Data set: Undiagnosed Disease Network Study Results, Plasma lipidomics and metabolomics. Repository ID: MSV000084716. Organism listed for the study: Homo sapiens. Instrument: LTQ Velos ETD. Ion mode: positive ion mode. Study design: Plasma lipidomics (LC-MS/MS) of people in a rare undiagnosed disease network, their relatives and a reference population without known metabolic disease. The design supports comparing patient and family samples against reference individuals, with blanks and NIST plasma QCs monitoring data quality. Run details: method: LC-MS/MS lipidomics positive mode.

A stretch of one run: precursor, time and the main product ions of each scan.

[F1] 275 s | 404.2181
HIGH (> 30 %): 369.1746 386.3925 387.2012
MID (10–30 %): 330.2074 341.2192
LOW (≤ 10 %): 112.9959 123.0046 139.1034 141.0568 157.0996 168.9545 274.1584 323.2808 327.2271 344.1701 346.1161 349.1999 358.1331 359.2521 360.2419 368.2055 385.2683

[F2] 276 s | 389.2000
HIGH (> 30 %): 332.1332 333.1354
MID (10–30 %): 389.1968
LOW (≤ 10 %): 175.0150 176.0185 177.0199 232.0805 233.0830 276.0701 277.0725 331.1287

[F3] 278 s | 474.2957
HIGH (> 30 %): 387.1913 439.2822 457.2420
MID (10–30 %): 411.1917 437.2616 455.3479 456.2907
LOW (≤ 10 %): 169.1425 195.0928 225.0850 239.1441 255.0606 313.2266 376.9866 381.0305 397.1815 399.2018 400.1563 410.3500 415.1945 429.2725 438.2952

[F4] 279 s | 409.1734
HIGH (> 30 %): 391.2149 409.1682
MID (10–30 %): 349.1987
LOW (≤ 10 %): 97.0890 123.0265 223.1122 225.1380 255.1384 277.2438 279.1123 309.2197 321.2754 331.2066 335.3021 347.3393 351.1664 363.3655 367.2304 373.1494 377.1004 390.3319 392.2313

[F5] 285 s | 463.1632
HIGH (> 30 %): 407.0241 445.2758
MID (10–30 %): 274.9554 403.1469 417.3113 427.2831 444.3361 454.7319
LOW (≤ 10 %): 179.0410 245.0155 253.0450 343.2193 351.0782 363.1790 375.1761 389.2951 404.2671 405.2487 407.9771 419.1336 428.2541 446.2555

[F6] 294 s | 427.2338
HIGH (> 30 %): 269.1948 315.2396 367.2441 391.2673 409.1396 410.2721
MID (10–30 %): 137.0415 185.1407 223.0097 237.0981 287.1446 295.1660 297.2131 334.0896 339.1559 353.2590 365.0186 369.1957 381.3280
LOW (≤ 10 %): 239.1377 253.0926 366.3826

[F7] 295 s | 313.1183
HIGH (> 30 %): 295.2267
MID (10–30 %): 225.1019 253.2096 255.2013 257.1160 267.1501 271.1270 277.2084
LOW (≤ 10 %): 83.1061 123.0875 169.1436 171.0870 181.0874 183.0775 195.0425 197.1786 207.0864 209.1522 231.2545 239.2478 249.3129 281.2225

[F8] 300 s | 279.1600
HIGH (> 30 %): 205.0347 261.1889
MID (10–30 %): 148.9927 219.2546 221.1090 233.2908 243.2680
LOW (≤ 10 %): 123.0398 135.0748 137.0331 151.0591 163.1897 167.0385 176.9929 181.2072 187.2101 191.1670 203.0248 223.1529 235.0587 237.2683 251.2416

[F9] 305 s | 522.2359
HIGH (> 30 %): 449.0355 503.5735 504.4201 505.2760
MID (10–30 %): 462.1752 464.2641 487.3318 490.2605 513.6190
LOW (≤ 10 %): 123.0703 140.9152 157.0584 348.2938 383.8656 437.0724 445.2610 447.5244 459.0614 463.0201 466.1903 485.8657 515.4909

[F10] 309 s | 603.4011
HIGH (> 30 %): 155.0102 269.2259 287.2362
MID (10–30 %): 175.1475 189.1639 203.1789 245.2262 259.2417 317.0614 361.2729 441.2392
LOW (≤ 10 %): 95.0846 98.9838 121.1009 123.0422 161.1334 171.1154 185.1328 199.1482 243.0269 448.1818 584.5770

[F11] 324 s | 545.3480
HIGH (> 30 %): 485.2798 527.3748 528.3422 545.3556
MID (10–30 %): 197.1136 213.0119 299.2923 325.1744 345.2399 415.2194 422.3977 441.2940 451.2910 457.2695 483.2537 487.3222 501.2418 509.4207 510.1911 526.6122
LOW (≤ 10 %): 387.1740 513.3783

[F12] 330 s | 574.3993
HIGH (> 30 %): 539.3919 556.4243 557.4294
MID (10–30 %): 444.3869 455.3872 471.1768 479.3074 486.1573 488.3125 497.2555 511.3397 514.5049 516.4545 529.6109 538.2964 542.4030 555.5002 565.6255
LOW (≤ 10 %): 325.2336 355.3086 469.1515 515.2491

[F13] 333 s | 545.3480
HIGH (> 30 %): 445.2492 487.3999 527.2766 528.3613
MID (10–30 %): 184.1074 212.2664 245.1292 267.3199 299.2486 323.1982 345.1483 381.3180 443.3321 445.8684 447.4146 450.9052 457.4029 467.2816 473.7623 489.2565 507.2448 511.4373

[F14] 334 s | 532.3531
HIGH (> 30 %): 375.1714 431.2337 487.2963
LOW (≤ 10 %): 319.1085 532.3542

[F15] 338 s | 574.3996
HIGH (> 30 %): 556.4313 557.4218
MID (10–30 %): 514.2557 539.3362 555.5488
LOW (≤ 10 %): 177.0483 221.0685 416.3854 444.2371 453.3438 455.2869 486.1948 487.3364 497.2202 510.8267 515.3451 516.3411 524.7706 529.2086 538.5215 542.3965 565.7540

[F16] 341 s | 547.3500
HIGH (> 30 %): 529.3925 530.3543 538.1947
MID (10–30 %): 475.1274 487.2662 528.6607 538.8917
LOW (≤ 10 %): 357.3298 362.3742 397.2811 403.3325 417.2994 459.3159 471.2161 475.9500 488.3468 489.2599 494.1286 503.3506 511.1053 512.3765 515.4909

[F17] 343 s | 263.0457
HIGH (> 30 %): 245.1314
MID (10–30 %): 132.0989 205.1533 217.1741 221.0598
LOW (≤ 10 %): 105.0503 113.1265 121.1557 123.1637 149.1804 151.0188 153.1271 161.1789 167.1073 175.1388 177.1316 179.1983 193.0810 203.1888 207.2084 227.2643 235.2272

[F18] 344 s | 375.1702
HIGH (> 30 %): 263.0464 319.1087 375.1715

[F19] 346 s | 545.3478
HIGH (> 30 %): 415.1956 526.3584 527.3583 528.3316
MID (10–30 %): 265.2668 271.2699 287.2283 355.1653 357.1553 359.0723 407.2821 412.0450 413.3192 443.1162 457.2103 483.2422 484.3484 487.1989 489.1950 501.2852 509.5614 510.5468

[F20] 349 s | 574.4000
HIGH (> 30 %): 95.0855 97.0645 123.0797 133.0848 148.9231 165.0924 166.8733 177.1108 200.0773 276.1631 364.9701 375.1653 389.3756 408.9070 409.9231 453.2725 455.1908 490.7616

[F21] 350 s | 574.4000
HIGH (> 30 %): 539.4070 556.4285 557.3173
MID (10–30 %): 385.2523 444.1913 451.5461 452.4912 473.0721 487.3927 497.3925 513.9493 515.2441 516.4050 521.4087 531.4734 538.6613 555.7101
LOW (≤ 10 %): 369.2599 419.5014 477.4258 490.3312 493.3273

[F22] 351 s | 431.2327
HIGH (> 30 %): 319.1083 375.1710
MID (10–30 %): 263.0461
LOW (≤ 10 %): 146.9814 285.2418 413.3402

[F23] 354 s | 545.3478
HIGH (> 30 %): 184.0461 267.1086 526.4196 527.3165 528.3856
MID (10–30 %): 185.1765 339.0469 341.2509 399.1980 471.7232 473.4914 487.4924 489.2462
LOW (≤ 10 %): 255.1483 319.3914 327.2801 345.1292 396.0951 415.2545 424.1803 503.3212 529.1332

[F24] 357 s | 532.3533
HIGH (> 30 %): 487.3129
MID (10–30 %): 431.2339 515.4099

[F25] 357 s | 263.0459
HIGH (> 30 %): 245.1898
MID (10–30 %): 132.1416 217.1887
LOW (≤ 10 %): 109.0884 121.0554 137.0838 147.1136 149.0943 159.1735 165.0441 167.1885 175.1145 183.1219 186.9951 189.0765 203.2524 205.2395 207.1068 219.2534 235.1353 244.1054 248.2563

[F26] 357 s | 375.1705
HIGH (> 30 %): 263.0465 319.1089 375.1717

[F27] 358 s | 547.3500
HIGH (> 30 %): 487.3431 529.4160 530.4097
MID (10–30 %): 488.5207 503.1139 528.5703 538.2048
LOW (≤ 10 %): 175.1263 267.2484 281.1871 403.3000 404.4792 417.2349 431.2455 432.3254 459.3456 461.2994 485.3788 486.6682 489.3750 511.4685 538.8895

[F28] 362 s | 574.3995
HIGH (> 30 %): 481.5156 539.3494 556.3910 557.3549
MID (10–30 %): 444.3835 455.2798 472.3611 480.7788 487.3514 514.4326 515.2172 516.2996 531.3661 542.5071 555.5115 565.6984
LOW (≤ 10 %): 416.4268 439.2740 493.2351 510.3423 521.1074 538.3921

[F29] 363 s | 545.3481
HIGH (> 30 %): 184.0248 489.2213 527.3737
MID (10–30 %): 355.2420 415.2321 484.2459 485.1781 487.2648 509.3387 526.5120 528.3167
LOW (≤ 10 %): 185.1044 311.1619 323.0886 339.0204 341.2763 342.0731 469.4487 486.2665 499.4342 503.5066 517.2510

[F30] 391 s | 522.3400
HIGH (> 30 %): 183.9860 184.9834 504.3203
MID (10–30 %): 185.9742 503.3404
LOW (≤ 10 %): 502.2889

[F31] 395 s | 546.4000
HIGH (> 30 %): 104.1067 184.0732 185.0767
MID (10–30 %): 105.1100 186.0774
LOW (≤ 10 %): 124.9995 133.0858 291.2311 527.3336 528.3342

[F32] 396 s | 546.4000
HIGH (> 30 %): 183.9942 527.3210 528.3192 529.3215
LOW (≤ 10 %): 184.9768 185.9756 485.1961 526.4976

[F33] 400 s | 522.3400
HIGH (> 30 %): 503.4483
MID (10–30 %): 184.0642 504.3526
LOW (≤ 10 %): 185.0529

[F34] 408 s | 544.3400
HIGH (> 30 %): 104.1066 184.0730 485.2531
MID (10–30 %): 484.2508 544.3377
LOW (≤ 10 %): 105.1099 146.9815 483.2477 526.3287

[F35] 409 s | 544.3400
HIGH (> 30 %): 484.3081 526.3746
MID (10–30 %): 184.0247 485.2785
LOW (≤ 10 %): 483.3158

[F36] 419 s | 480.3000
HIGH (> 30 %): 462.3016
MID (10–30 %): 339.2847 461.3500
LOW (≤ 10 %): 337.2278 338.2891 419.2674 460.3251 463.3219 471.7855

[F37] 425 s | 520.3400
HIGH (> 30 %): 104.1067 184.0732
MID (10–30 %): 520.3389
LOW (≤ 10 %): 146.9817 258.1101 314.2769 315.2797 337.2738 460.2516 461.2538 502.3289

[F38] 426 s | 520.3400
HIGH (> 30 %): 460.2984 502.3737
MID (10–30 %): 184.0298 461.2681
LOW (≤ 10 %): 459.2699 503.3047

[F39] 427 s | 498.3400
HIGH (> 30 %): 184.0730 185.0766 186.0773
LOW (≤ 10 %): 104.1066 480.3351 498.3431

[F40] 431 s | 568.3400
HIGH (> 30 %): 104.1067 509.2625
MID (10–30 %): 568.3356
LOW (≤ 10 %): 146.9816 363.2889

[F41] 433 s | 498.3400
HIGH (> 30 %): 184.0729 185.0765 186.0772
MID (10–30 %): 104.1065
LOW (≤ 10 %): 105.1098 480.3342 498.3444

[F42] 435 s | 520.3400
HIGH (> 30 %): 104.1066 184.0730
MID (10–30 %): 520.3381
LOW (≤ 10 %): 146.9816 258.1097 264.2679 337.2733 460.2514 461.2532 502.3284 502.4975

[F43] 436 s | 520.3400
HIGH (> 30 %): 502.4176
MID (10–30 %): 184.0636 461.3255
LOW (≤ 10 %): 460.3395 503.3479

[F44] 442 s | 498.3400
HIGH (> 30 %): 104.1066 184.0730 185.0766
MID (10–30 %): 105.1099 186.0773 498.3445
LOW (≤ 10 %): 314.2763 479.3322 480.3338

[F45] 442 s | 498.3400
HIGH (> 30 %): 479.3653
MID (10–30 %): 184.0363 480.2916
LOW (≤ 10 %): 104.0753 105.0769 185.0158

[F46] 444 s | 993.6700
HIGH (> 30 %): 104.1068 184.0733 496.3403 497.3431
MID (10–30 %): 185.0768 478.3297 479.3325 498.3449
LOW (≤ 10 %): 105.1101 124.9998 186.0776 258.1102 480.3352

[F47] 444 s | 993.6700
HIGH (> 30 %): 497.3801 599.5910 600.4745
MID (10–30 %): 478.5276 479.4733 498.2774
LOW (≤ 10 %): 480.4777 510.4552 511.4420 601.4193 933.7137

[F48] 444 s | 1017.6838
HIGH (> 30 %): 184.0731
MID (10–30 %): 104.1068 496.3398
LOW (≤ 10 %): 124.9997 185.0767 478.3292 497.3425 522.3553

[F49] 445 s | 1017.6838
HIGH (> 30 %): 496.4030 522.3914 625.4855
MID (10–30 %): 478.3698 504.3798
LOW (≤ 10 %): 510.4125 520.4338 521.6151 536.3651 679.4337 958.7012

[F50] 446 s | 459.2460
HIGH (> 30 %): 146.8862 313.2377 459.2443
MID (10–30 %): 415.2105
LOW (≤ 10 %): 335.3336 399.3398 441.3646 442.3828

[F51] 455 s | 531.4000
HIGH (> 30 %): 104.1066 184.0729 185.0765
MID (10–30 %): 105.1099 186.0772 513.3937 531.4040
LOW (≤ 10 %): 348.3390 512.3897

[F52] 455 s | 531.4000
HIGH (> 30 %): 184.0467 512.4730 513.4457
MID (10–30 %): 185.0382
LOW (≤ 10 %): 186.0406 511.5836

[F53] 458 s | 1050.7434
HIGH (> 30 %): 104.1067 184.0732 522.3553 529.3983
MID (10–30 %): 523.3579 530.4014
LOW (≤ 10 %): 105.1100 124.9997 185.0767 258.1099 504.3446 511.3882

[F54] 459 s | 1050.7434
HIGH (> 30 %): 522.3280 529.3663 625.4216 632.4160
MID (10–30 %): 504.3164 511.3861
LOW (≤ 10 %): 523.3303 528.5789 536.3317 543.3865 991.6773

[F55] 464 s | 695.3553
HIGH (> 30 %): 637.4234 686.6301
MID (10–30 %): 545.2818 619.8087 656.7849 659.4127 677.4104 678.2038 687.3427
LOW (≤ 10 %): 299.2358 321.3144 483.2359 499.1504 535.4561 541.4391 565.8947 621.0501 638.2241 658.7370 665.4228 676.7360 689.1599

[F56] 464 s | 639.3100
HIGH (> 30 %): 583.2476
MID (10–30 %): 526.1830 527.1854 582.2449 639.3106
LOW (≤ 10 %): 337.0231 338.0267 339.0280 393.0858 394.0892 395.0909 471.1219 525.1788

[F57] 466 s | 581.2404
HIGH (> 30 %): 525.2460 525.9512
MID (10–30 %): 469.9876
LOW (≤ 10 %): 393.9507 469.1029

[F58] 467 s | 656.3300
HIGH (> 30 %): 147.1167 473.3221 597.3135
MID (10–30 %): 255.1985 525.1575 583.2477 600.2480 626.1453 639.3125
LOW (≤ 10 %): 90.0467 95.8841 119.8937 200.1597 369.9190 373.3620

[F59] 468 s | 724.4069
HIGH (> 30 %): 637.4293 675.5772 690.6091 706.5129 707.5675
MID (10–30 %): 578.4379 594.3721 638.5755 659.3730 663.6250 664.3978 665.5324 666.4459 668.4559 673.2800 689.5974 692.3448 694.4974 705.3227
LOW (≤ 10 %): 386.2786 538.4356 681.4266

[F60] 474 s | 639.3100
HIGH (> 30 %): 527.1857 583.2479
MID (10–30 %): 526.1832 582.2451 639.3110
LOW (≤ 10 %): 337.0232 338.0270 339.0279 393.0859 394.0892 395.0914 470.1198 471.1222

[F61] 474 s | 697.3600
HIGH (> 30 %): 581.2409 637.3057 659.2856
MID (10–30 %): 525.1773 638.3030 660.2869
LOW (≤ 10 %): 136.0547 181.0801 189.7933 225.2435 259.1608 382.9666 523.7202 697.3574

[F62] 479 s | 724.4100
HIGH (> 30 %): 639.3261 664.3986 667.4783 675.6534 689.4810 690.5670 706.6106 707.6489
MID (10–30 %): 562.3121 594.4775 620.8948 640.1093 661.1533 663.2582 665.4312 666.2792 674.8787 680.4211 688.3181 692.5437 695.9952 705.7056

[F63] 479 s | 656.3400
HIGH (> 30 %): 571.3554 600.2568
MID (10–30 %): 104.1061 108.8555 115.1569 133.0854 177.1110 192.7702 198.8450 248.8383 277.1049 370.1830 400.2142 418.2088 512.2778 543.1812 544.1924 639.3126
LOW (≤ 10 %): 181.9907
